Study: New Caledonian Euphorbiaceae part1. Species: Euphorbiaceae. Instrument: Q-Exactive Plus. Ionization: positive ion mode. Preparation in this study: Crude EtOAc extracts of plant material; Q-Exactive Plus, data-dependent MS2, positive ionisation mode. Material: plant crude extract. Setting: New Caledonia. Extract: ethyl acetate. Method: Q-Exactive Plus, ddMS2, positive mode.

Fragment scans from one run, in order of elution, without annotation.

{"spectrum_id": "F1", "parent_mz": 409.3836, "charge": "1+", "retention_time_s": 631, "peak_mz": [95.0860, 109.1016, 81.0704, 137.1326, 123.1171, 149.1327, 121.1015, 135.1170, 107.0860, 163.1482, 69.0705, 191.1794, 203.1802, 133.1017, 111.1171, 231.2101, 161.1325, 177.1645, 175.1481, 271.2422, 67.0549, 147.1168, 205.1953, 409.3849, 217.1945, 119.0861, 83.0861, 93.0706], "I": [100, 84, 44, 41, 38, 38, 33, 30, 23, 23, 21, 19, 18, 16, 16, 16, 15, 13, 13, 12, 12, 12, 11, 11, 11, 11, 11, 11]}

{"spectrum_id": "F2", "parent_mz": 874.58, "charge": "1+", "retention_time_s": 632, "peak_mz": [535.2615, 534.2582, 594.2779, 595.2814, 593.2730, 533.2550, 536.2654, 461.2260, 460.2218, 596.2836, 592.2661, 462.2333, 493.2534, 520.2426, 459.2162, 165.0913, 521.2445], "I": [100, 99, 79, 64, 38, 36, 20, 18, 16, 15, 8, 7, 5, 5, 5, 5, 4]}

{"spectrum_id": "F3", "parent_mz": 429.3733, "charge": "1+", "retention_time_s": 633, "peak_mz": [165.0911, 163.1118, 57.0706, 71.0862, 205.1223, 164.0832, 177.0910, 191.1067, 95.0860, 85.1018, 149.0961, 175.1115, 81.0705, 166.0942, 69.0705, 219.1377], "I": [100, 18, 17, 13, 13, 13, 11, 10, 8, 7, 7, 5, 5, 5, 5, 4]}

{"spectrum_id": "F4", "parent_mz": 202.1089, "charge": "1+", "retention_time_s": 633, "peak_mz": [161.0822, 120.0558, 202.1088, 93.0451, 134.0716, 79.0297, 121.0638, 162.0868, 179.0930], "I": [100, 18, 16, 6, 6, 5, 5, 4, 4]}

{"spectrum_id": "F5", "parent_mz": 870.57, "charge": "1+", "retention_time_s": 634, "peak_mz": [533.2547, 593.2756, 592.2676, 459.2173, 519.2386, 531.2389, 460.2237, 532.2458, 591.2589, 492.2522], "I": [100, 54, 35, 21, 14, 11, 9, 6, 6, 5]}

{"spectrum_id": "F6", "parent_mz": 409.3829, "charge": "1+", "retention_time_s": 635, "peak_mz": [95.0859, 109.1014, 81.0704, 123.1169, 137.1325, 149.1324, 121.1013, 135.1168, 163.1481, 107.0857, 69.0705, 111.1171, 191.1793, 231.2107, 203.1793, 205.1950, 147.1169, 161.1322, 133.1013, 177.1638, 83.0860, 217.1947, 271.2411, 409.3828, 97.1016, 219.2106, 189.1637, 119.0858], "I": [100, 97, 44, 43, 42, 41, 29, 25, 23, 21, 19, 16, 16, 15, 14, 14, 14, 13, 12, 12, 12, 11, 10, 9, 9, 9, 8, 8]}

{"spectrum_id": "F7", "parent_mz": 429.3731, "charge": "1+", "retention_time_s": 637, "peak_mz": [165.0909, 57.0706, 163.1116, 191.1064, 71.0861, 205.1222, 164.0832, 149.0959, 177.0908, 85.1017, 95.0858, 81.0702, 175.1117, 166.0940, 311.2952, 219.1382, 69.0703], "I": [100, 16, 14, 14, 13, 13, 11, 10, 10, 8, 7, 5, 5, 5, 4, 4, 4]}

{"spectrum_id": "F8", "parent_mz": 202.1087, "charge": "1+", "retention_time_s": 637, "peak_mz": [161.0821, 120.0558, 202.1085, 63.9986, 179.0922, 93.0452, 79.0294, 134.0714, 162.0881], "I": [100, 18, 14, 8, 6, 6, 5, 5, 5]}

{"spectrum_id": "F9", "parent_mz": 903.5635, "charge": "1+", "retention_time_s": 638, "peak_mz": [460.2251, 825.5316, 492.2526, 519.2390, 826.5336, 461.2316, 473.2341, 520.2448, 459.2162, 505.2201, 515.2446, 533.2545, 531.2395, 547.2728, 503.2443, 635.2852, 591.2599, 606.2836, 809.5368, 593.2760, 493.2563, 575.2678, 485.2343, 559.2327, 64.0324, 885.5532, 592.2654, 474.2398], "I": [100, 89, 68, 56, 33, 30, 29, 29, 26, 26, 24, 23, 23, 22, 20, 20, 18, 14, 13, 13, 12, 12, 12, 10, 10, 10, 9, 9]}

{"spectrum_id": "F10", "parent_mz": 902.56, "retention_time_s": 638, "peak_mz": [825.5310, 460.2256, 492.2524, 519.2388, 459.2173, 473.2341, 591.2596, 503.2446, 505.2211, 533.2549, 515.2441, 531.2392, 635.2861, 547.2747, 520.2463, 461.2336, 593.2769, 575.2660, 809.5367, 606.2842, 885.5540, 477.2265, 559.2331, 853.5262, 485.2325, 487.2610, 545.2580, 592.2653], "I": [100, 98, 70, 62, 38, 36, 33, 32, 28, 25, 24, 23, 22, 22, 21, 17, 17, 16, 13, 12, 12, 10, 10, 10, 9, 9, 9, 8]}

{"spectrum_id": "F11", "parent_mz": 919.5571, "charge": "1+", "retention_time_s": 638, "peak_mz": [531.2388, 559.2333, 503.2445, 591.2601, 515.2441, 504.2484, 485.2332, 532.2429, 476.2622, 513.2278, 659.2867, 477.2704, 592.2646, 560.2380, 599.2628, 541.2223, 518.2313, 627.2601, 475.2076, 516.2466, 459.2145, 460.2248, 514.2328, 535.2260, 491.2458, 486.2321, 81.0703, 519.2385], "I": [100, 48, 42, 41, 27, 23, 23, 20, 17, 14, 11, 9, 9, 9, 9, 8, 8, 7, 7, 7, 6, 5, 5, 5, 5, 4, 4, 4]}

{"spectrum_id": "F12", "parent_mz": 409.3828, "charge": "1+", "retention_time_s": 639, "peak_mz": [109.1014, 95.0859, 123.1169, 149.1323, 81.0704, 163.1480, 137.1323, 121.1013, 135.1168, 107.0858, 191.1796, 111.1170, 69.0705, 147.1169, 203.1792, 231.2109, 205.1946, 219.2106, 217.1946, 409.3820, 161.1324, 177.1642, 93.0703, 189.1636, 271.2414, 257.2268, 133.1009, 119.0858], "I": [100, 96, 45, 40, 39, 33, 32, 31, 28, 23, 22, 21, 17, 13, 13, 13, 13, 11, 11, 10, 10, 9, 9, 8, 8, 8, 8, 8]}

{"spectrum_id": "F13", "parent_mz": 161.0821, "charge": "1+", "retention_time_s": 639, "peak_mz": [161.0820, 120.0557, 121.0637, 93.0451, 134.0712, 79.0295, 68.0500, 80.0373, 119.0857, 105.0700, 96.0447, 107.0605, 95.0607, 138.0662, 119.0607, 135.0664, 67.0296, 133.1009, 133.0634, 66.0342], "I": [100, 59, 51, 24, 21, 20, 16, 11, 8, 7, 7, 5, 5, 5, 5, 4, 4, 4, 4, 4]}

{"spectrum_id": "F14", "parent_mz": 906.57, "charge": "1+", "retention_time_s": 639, "peak_mz": [461.2284, 827.5372, 462.2327, 460.2241, 521.2465, 520.2415, 493.2552, 828.5399, 494.2582, 506.2244, 492.2516, 519.2374, 548.2739, 533.2486, 507.2274, 549.2806, 522.2512, 637.2946, 534.2599, 463.2386, 474.2372, 475.2416, 535.2599, 505.2213, 516.2477, 826.5342, 636.2906, 517.2498], "I": [100, 93, 70, 62, 57, 51, 51, 40, 38, 28, 23, 22, 22, 21, 21, 20, 20, 18, 18, 17, 17, 15, 14, 14, 13, 13, 13, 13]}

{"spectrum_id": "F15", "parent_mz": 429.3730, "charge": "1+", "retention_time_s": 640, "peak_mz": [165.0910, 71.0861, 163.1116, 57.0706, 191.1067, 164.0832, 205.1225, 177.0909, 85.1016, 149.0960, 95.0860, 219.1379, 311.2936, 81.0704, 109.1015, 83.0860, 69.0704, 166.0948, 175.1119], "I": [100, 16, 15, 14, 13, 13, 13, 12, 9, 9, 8, 5, 5, 5, 5, 5, 4, 4, 4]}

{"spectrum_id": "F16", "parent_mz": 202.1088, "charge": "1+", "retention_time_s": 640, "peak_mz": [161.0821, 120.0558, 202.1086, 93.0451, 79.0295, 179.0924, 121.0640, 162.0875, 134.0708], "I": [100, 18, 16, 7, 6, 6, 5, 5, 4]}

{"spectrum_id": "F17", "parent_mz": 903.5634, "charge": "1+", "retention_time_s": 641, "peak_mz": [460.2250, 492.2520, 519.2385, 825.5305, 461.2310, 459.2171, 505.2207, 520.2440, 531.2390, 547.2708, 635.2860, 473.2335, 533.2543, 515.2436, 826.5335, 593.2750, 606.2820, 493.2557, 575.2655, 503.2434, 548.2770, 591.2581, 885.5497, 559.2344, 474.2398, 703.3510, 485.2314, 487.2480], "I": [100, 63, 58, 43, 31, 31, 30, 28, 22, 22, 21, 20, 18, 18, 16, 15, 14, 13, 12, 11, 9, 9, 8, 7, 6, 6, 6, 6]}

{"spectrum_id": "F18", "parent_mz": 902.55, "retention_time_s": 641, "peak_mz": [460.2253, 492.2519, 519.2382, 825.5312, 459.2167, 473.2338, 505.2208, 547.2717, 533.2548, 531.2386, 635.2864, 520.2460, 515.2440, 503.2444, 593.2760, 461.2329, 606.2831, 575.2660, 591.2594, 559.2339, 885.5516, 487.2489, 809.5356, 477.2263, 485.2326, 853.5275, 545.2563, 703.3467], "I": [100, 67, 59, 49, 36, 28, 28, 25, 23, 22, 22, 19, 19, 18, 17, 16, 16, 14, 14, 10, 10, 9, 8, 7, 7, 7, 7, 6]}

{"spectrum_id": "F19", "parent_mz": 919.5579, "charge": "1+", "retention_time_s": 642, "peak_mz": [531.2390, 559.2335, 591.2599, 503.2441, 515.2437, 485.2339, 504.2492, 532.2420, 476.2599, 513.2292, 560.2363, 659.2861, 541.2233, 592.2625, 459.2161, 477.2674, 627.2591, 599.2651, 545.2532, 460.2238, 516.2512], "I": [100, 50, 46, 43, 30, 23, 22, 21, 18, 14, 10, 10, 9, 8, 8, 8, 7, 6, 5, 5, 5]}

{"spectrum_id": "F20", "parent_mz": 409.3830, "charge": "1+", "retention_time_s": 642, "peak_mz": [95.0857, 109.1012, 81.0702, 149.1323, 123.1167, 137.1323, 135.1164, 121.1012, 107.0855, 163.1472, 147.1167, 203.1792, 161.1322, 69.0703, 191.1791, 409.3810, 111.1167, 177.1629, 205.1949, 83.0856, 133.1011, 271.2421, 217.1953, 67.0547, 93.0701, 97.1014, 189.1635, 219.2104], "I": [100, 94, 57, 42, 41, 41, 38, 31, 30, 21, 19, 17, 17, 17, 17, 16, 14, 12, 12, 12, 12, 11, 11, 11, 10, 7, 6, 6]}

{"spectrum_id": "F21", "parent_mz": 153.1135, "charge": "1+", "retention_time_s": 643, "peak_mz": [112.0873, 153.1133, 136.0869, 111.0920, 95.0608, 110.0715, 70.0658, 85.0766, 59.0611, 109.0763, 71.0609, 111.0794, 97.0763, 135.0913, 122.0711, 68.0500, 58.0658], "I": [100, 97, 61, 36, 35, 17, 16, 14, 14, 13, 11, 9, 9, 8, 7, 7, 4]}

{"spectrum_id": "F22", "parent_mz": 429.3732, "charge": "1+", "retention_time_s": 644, "peak_mz": [165.0909, 57.0706, 163.1116, 205.1224, 191.1063, 71.0861, 164.0833, 177.0912, 85.1016, 149.0963, 311.2935, 81.0702, 166.0947, 109.1013, 175.1115, 69.0703, 95.0857], "I": [100, 18, 15, 14, 13, 13, 12, 10, 10, 9, 9, 7, 5, 5, 5, 5, 5]}

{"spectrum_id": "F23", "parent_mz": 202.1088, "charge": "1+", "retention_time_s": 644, "peak_mz": [161.0821, 120.0558, 202.1087, 179.0928, 162.0871, 93.0451, 121.0639, 79.0296], "I": [100, 17, 12, 7, 6, 5, 5, 5]}

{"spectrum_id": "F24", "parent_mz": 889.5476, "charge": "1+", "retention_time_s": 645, "peak_mz": [533.2172, 561.2125, 534.2127, 505.2239, 593.2426, 517.2226, 487.2111, 594.2802, 551.2310, 69.0704, 611.2507, 523.2310], "I": [100, 22, 16, 16, 15, 14, 13, 10, 8, 5, 4, 4]}

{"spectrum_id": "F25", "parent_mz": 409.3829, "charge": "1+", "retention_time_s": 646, "peak_mz": [95.0858, 109.1013, 81.0703, 149.1323, 121.1013, 137.1322, 123.1168, 135.1167, 107.0857, 147.1165, 163.1482, 191.1791, 69.0705, 161.1319, 203.1800, 133.1012, 271.2416, 189.1641, 409.3820, 231.2104, 83.0860, 175.1481, 177.1641, 119.0857, 205.1952, 257.2266, 217.1949, 97.1014], "I": [100, 70, 53, 45, 42, 39, 37, 33, 25, 23, 21, 21, 21, 19, 19, 17, 17, 16, 16, 14, 13, 13, 12, 12, 11, 10, 10, 10]}

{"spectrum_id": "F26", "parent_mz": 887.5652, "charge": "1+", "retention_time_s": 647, "peak_mz": [593.2753, 533.2543, 592.2675, 459.2165, 594.2789, 534.2574, 887.5643, 827.5468, 519.2394, 460.2229, 473.2332, 531.2379, 575.2615, 549.2509, 520.2430, 532.2461, 505.2233, 461.2296, 828.5468], "I": [100, 82, 35, 17, 17, 17, 11, 11, 10, 8, 7, 6, 6, 6, 5, 5, 5, 5, 4]}

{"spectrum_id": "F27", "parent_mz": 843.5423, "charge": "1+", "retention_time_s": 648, "peak_mz": [503.2445, 565.2449, 521.2551, 504.2479, 491.2067, 537.2484, 477.2677, 492.2128, 522.2595, 566.2512], "I": [100, 34, 30, 19, 8, 7, 6, 5, 5, 5]}

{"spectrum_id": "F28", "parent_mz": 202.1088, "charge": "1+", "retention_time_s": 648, "peak_mz": [161.0820, 120.0557, 202.1086, 179.0927, 93.0450, 162.0869, 79.0295], "I": [100, 16, 12, 7, 7, 6, 5]}

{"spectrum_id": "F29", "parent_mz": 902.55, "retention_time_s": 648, "peak_mz": [575.2650, 473.2333, 515.2441, 459.2172, 487.2502, 503.2440, 825.5303, 547.2715, 601.2808, 661.3006, 531.2374, 460.2241, 519.2372, 492.2519, 660.2933, 533.2561, 591.2604, 559.2327, 549.2482, 485.2337, 520.2466, 593.2770, 505.2217, 885.5517, 461.2328, 543.2396, 609.2711, 513.2298], "I": [100, 80, 72, 42, 31, 29, 27, 26, 20, 18, 16, 15, 12, 10, 8, 7, 7, 7, 6, 6, 5, 5, 5, 5, 5, 5, 5, 4]}

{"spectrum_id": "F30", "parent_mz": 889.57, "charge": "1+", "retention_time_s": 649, "peak_mz": [594.2786, 534.2589, 828.5507, 593.2740, 533.2618, 829.5521, 889.5723, 460.2215, 595.2814, 535.2614, 474.2369, 576.2667, 461.2287, 516.2472, 459.2167, 473.2334, 592.2684, 488.2553, 548.2754, 575.2661, 515.2493, 517.2614, 810.5372, 462.2383, 577.2710, 518.2678, 811.5425, 520.2425], "I": [100, 82, 69, 69, 47, 43, 36, 36, 30, 29, 24, 23, 18, 18, 17, 16, 15, 13, 13, 12, 11, 11, 10, 10, 10, 9, 9, 8]}

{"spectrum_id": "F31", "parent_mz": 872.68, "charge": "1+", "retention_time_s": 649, "peak_mz": [81.0703, 93.0702, 95.0859, 67.0548, 533.2545, 593.2728, 79.0547, 534.2585, 107.0858, 121.1012, 133.1009, 594.2793, 109.1012, 119.0856, 131.0855, 145.1009, 147.1168, 105.0702, 91.0545, 69.0705, 135.1165, 159.1165, 83.0860, 173.1324, 171.1164, 592.2671, 149.1325, 161.1321], "I": [100, 90, 90, 81, 66, 62, 58, 51, 48, 44, 44, 42, 41, 41, 41, 37, 34, 33, 33, 33, 28, 28, 25, 24, 22, 20, 19, 18]}

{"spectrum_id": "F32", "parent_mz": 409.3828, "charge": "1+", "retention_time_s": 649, "peak_mz": [95.0858, 109.1013, 81.0704, 123.1168, 149.1323, 137.1324, 121.1013, 135.1167, 107.0858, 69.0705, 111.1170, 163.1479, 147.1164, 203.1791, 83.0859, 191.1793, 231.2102, 161.1325, 119.0855, 177.1639, 205.1952, 175.1483, 133.1014, 271.2422, 105.0703, 97.1014, 217.1950, 257.2262], "I": [100, 91, 49, 45, 43, 43, 38, 33, 23, 23, 22, 20, 19, 15, 15, 14, 14, 13, 12, 12, 12, 11, 11, 10, 10, 10, 10, 10]}

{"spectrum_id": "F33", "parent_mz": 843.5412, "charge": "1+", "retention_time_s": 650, "peak_mz": [503.2438, 504.2475, 565.2448, 521.2546, 566.2476, 522.2578, 491.2068, 492.2121, 537.2513, 505.2499, 69.0704], "I": [100, 55, 32, 26, 20, 17, 7, 7, 6, 5, 5]}

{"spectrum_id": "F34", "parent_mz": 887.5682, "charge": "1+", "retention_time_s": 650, "peak_mz": [827.5466, 593.2760, 887.5674, 533.2551, 459.2176, 575.2651, 828.5506, 473.2337, 515.2451, 487.2498, 460.2228, 809.5350, 594.2779, 547.2718, 534.2584, 517.2610, 592.2684, 461.2335, 519.2368, 799.5542, 576.2693, 810.5388, 535.2741, 516.2480, 520.2436, 503.2413, 488.2588, 474.2392], "I": [100, 91, 83, 75, 49, 45, 36, 34, 26, 23, 21, 20, 18, 18, 18, 17, 16, 13, 11, 11, 9, 8, 8, 8, 8, 7, 7, 7]}

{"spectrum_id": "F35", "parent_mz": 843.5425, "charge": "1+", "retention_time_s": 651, "peak_mz": [503.2443, 565.2448, 521.2550, 504.2475, 491.2063, 566.2488, 492.2125, 477.2666, 522.2581, 537.2505], "I": [100, 32, 30, 17, 9, 7, 5, 5, 5, 5]}

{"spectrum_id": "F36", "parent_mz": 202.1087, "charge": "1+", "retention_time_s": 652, "peak_mz": [161.0821, 120.0558, 202.1089, 63.9993, 179.0924, 93.0451, 134.0714, 162.0865, 121.0639], "I": [100, 16, 15, 9, 6, 5, 5, 5, 4]}

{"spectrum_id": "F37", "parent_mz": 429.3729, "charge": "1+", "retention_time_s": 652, "peak_mz": [165.0909, 205.1221, 57.0706, 163.1120, 191.1066, 71.0860, 177.0908, 149.0961, 164.0829, 311.2943, 95.0859, 85.1016, 81.0702, 166.0948, 219.1387], "I": [100, 16, 16, 15, 14, 14, 11, 9, 9, 8, 8, 8, 6, 6, 5]}

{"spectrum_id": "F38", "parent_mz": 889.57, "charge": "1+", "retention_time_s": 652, "peak_mz": [828.5504, 594.2787, 534.2576, 829.5527, 889.5731, 593.2744, 460.2213, 533.2546, 576.2686, 474.2368, 810.5394, 595.2819, 461.2273, 535.2624, 459.2173, 516.2478, 488.2535, 473.2343, 575.2647, 517.2554, 811.5438, 548.2743, 515.2440, 518.2644, 577.2707, 487.2491, 462.2360, 800.5526], "I": [100, 86, 73, 57, 57, 52, 43, 41, 35, 32, 25, 25, 24, 24, 23, 22, 19, 19, 16, 16, 16, 15, 13, 13, 12, 12, 12, 11]}

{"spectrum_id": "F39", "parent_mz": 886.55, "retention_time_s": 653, "peak_mz": [827.5466, 593.2758, 533.2550, 459.2174, 575.2653, 473.2337, 809.5363, 592.2681, 515.2442, 519.2374, 487.2513, 547.2732, 517.2616, 460.2239, 461.2325, 799.5529, 781.5419, 535.2714, 492.2526, 811.5521, 503.2429, 534.2610, 520.2441, 505.2188], "I": [100, 79, 67, 47, 33, 30, 25, 20, 20, 17, 17, 16, 13, 11, 11, 10, 6, 6, 5, 5, 5, 4, 4, 4]}

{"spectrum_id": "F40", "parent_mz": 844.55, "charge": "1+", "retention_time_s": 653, "peak_mz": [503.2443, 504.2476, 565.2449, 521.2549, 566.2477, 522.2582, 491.2068, 492.2119, 537.2489, 505.2527, 477.2648], "I": [100, 56, 33, 27, 18, 15, 9, 8, 6, 5, 5]}

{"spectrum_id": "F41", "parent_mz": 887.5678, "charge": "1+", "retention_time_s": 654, "peak_mz": [593.2760, 827.5471, 533.2550, 887.5683, 459.2177, 575.2657, 473.2341, 828.5498, 592.2681, 809.5370, 594.2798, 515.2440, 487.2507, 534.2594, 460.2218, 547.2719, 517.2612, 461.2325, 519.2366, 799.5518, 535.2701, 576.2682, 810.5432, 520.2449, 474.2377, 492.2522, 488.2583, 516.2531], "I": [100, 89, 87, 70, 43, 33, 30, 29, 27, 24, 21, 20, 20, 17, 16, 14, 14, 12, 9, 9, 7, 7, 7, 6, 6, 5, 5, 5]}

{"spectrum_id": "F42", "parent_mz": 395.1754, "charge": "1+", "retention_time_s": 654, "peak_mz": [98.0968, 311.1170, 182.1540, 312.1198], "I": [100, 48, 16, 5]}

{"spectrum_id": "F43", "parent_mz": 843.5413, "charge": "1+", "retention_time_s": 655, "peak_mz": [503.2438, 565.2443, 521.2549, 504.2475, 491.2053, 566.2465, 492.2124, 537.2510, 477.2637, 522.2602], "I": [100, 34, 29, 19, 7, 6, 6, 6, 5, 4]}

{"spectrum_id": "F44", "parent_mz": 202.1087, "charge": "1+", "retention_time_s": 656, "peak_mz": [161.0821, 120.0558, 202.1084, 79.0296, 179.0927, 162.0872, 134.0712, 93.0452], "I": [100, 19, 15, 5, 5, 5, 4, 4]}

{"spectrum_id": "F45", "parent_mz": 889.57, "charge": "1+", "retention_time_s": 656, "peak_mz": [594.2791, 534.2590, 828.5485, 593.2753, 533.2560, 829.5539, 889.5700, 460.2203, 595.2828, 535.2638, 474.2383, 459.2144, 810.5377, 576.2687, 473.2335, 488.2565, 516.2429, 550.2498, 461.2275, 517.2560, 811.5382, 577.2721, 592.2665, 609.2656, 462.2336, 518.2612, 548.2703, 610.2672], "I": [100, 85, 71, 64, 49, 45, 34, 32, 28, 27, 24, 23, 22, 21, 19, 18, 17, 16, 15, 11, 11, 11, 10, 10, 10, 9, 8, 6]}

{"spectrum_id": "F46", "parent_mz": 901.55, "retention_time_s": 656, "peak_mz": [545.2186, 573.2135, 499.2133, 529.2227, 517.2231, 546.2220, 605.2388, 555.2041, 518.2281, 527.2094, 563.2264, 535.2362, 574.2176, 69.0704, 473.1880, 500.2222, 530.2299, 501.2350, 562.2166], "I": [100, 26, 23, 23, 22, 21, 12, 7, 7, 6, 6, 6, 5, 5, 5, 5, 5, 5, 4]}

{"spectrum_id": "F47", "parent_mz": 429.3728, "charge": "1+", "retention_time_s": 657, "peak_mz": [165.0909, 57.0706, 163.1117, 205.1221, 71.0860, 191.1067, 177.0904, 164.0831, 149.0958, 311.2946, 95.0859, 85.1016, 166.0949, 219.1380, 109.1017], "I": [100, 15, 15, 14, 14, 12, 11, 11, 9, 9, 8, 7, 6, 5, 5]}

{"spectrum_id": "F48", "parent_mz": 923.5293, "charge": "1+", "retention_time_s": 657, "peak_mz": [551.2051, 595.1946, 552.2094, 351.2140, 627.2186, 645.2314, 567.1962, 521.1893, 569.2115, 585.2088, 601.2381, 95.0859, 566.1995, 81.0702, 667.4506], "I": [100, 23, 14, 9, 8, 8, 7, 6, 6, 6, 6, 4, 4, 4, 4]}

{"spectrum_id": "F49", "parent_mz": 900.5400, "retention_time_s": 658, "peak_mz": [545.2183, 517.2234, 573.2128, 529.2235, 499.2126, 605.2391, 561.2130, 555.2020, 535.2343, 563.2285, 527.2086, 562.2173, 473.1948], "I": [100, 31, 28, 24, 23, 12, 11, 8, 6, 5, 5, 5, 4]}

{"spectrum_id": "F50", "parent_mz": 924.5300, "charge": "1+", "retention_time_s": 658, "peak_mz": [551.2048, 552.2080, 595.1945, 596.1976, 569.2152, 351.2141, 586.2167, 585.2076, 645.2358, 627.2233, 601.2381, 567.1956], "I": [100, 54, 21, 13, 8, 7, 7, 6, 6, 5, 5, 5]}

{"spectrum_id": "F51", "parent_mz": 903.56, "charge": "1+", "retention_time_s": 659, "peak_mz": [546.2213, 545.2183, 547.2202, 574.2162, 500.2173, 518.2271, 530.2264, 529.2224, 499.2128, 519.2349, 517.2220, 573.2129, 460.2249, 606.2379, 531.2321, 501.2282, 575.2117, 69.0705, 556.2054, 492.2542, 536.2387, 528.2124, 605.2389, 520.2458, 564.2316, 563.2231, 502.2407, 474.1940], "I": [100, 54, 29, 27, 25, 24, 24, 17, 16, 16, 15, 14, 12, 10, 9, 9, 8, 7, 7, 7, 6, 6, 6, 5, 5, 5, 5, 5]}

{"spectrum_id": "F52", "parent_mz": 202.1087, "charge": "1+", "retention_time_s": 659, "peak_mz": [161.0821, 120.0557, 202.1088, 93.0451, 79.0295, 162.0872, 134.0712, 121.0634], "I": [100, 17, 13, 6, 5, 5, 5, 4]}

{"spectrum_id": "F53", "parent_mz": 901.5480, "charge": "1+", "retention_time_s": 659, "peak_mz": [545.2186, 573.2133, 499.2132, 529.2241, 517.2239, 546.2220, 605.2397, 555.2020, 518.2284, 574.2176, 527.2086, 535.2341, 501.2365, 69.0705, 563.2275, 473.1928, 500.2133], "I": [100, 27, 25, 24, 23, 21, 13, 7, 7, 6, 5, 5, 5, 5, 4, 4, 4]}
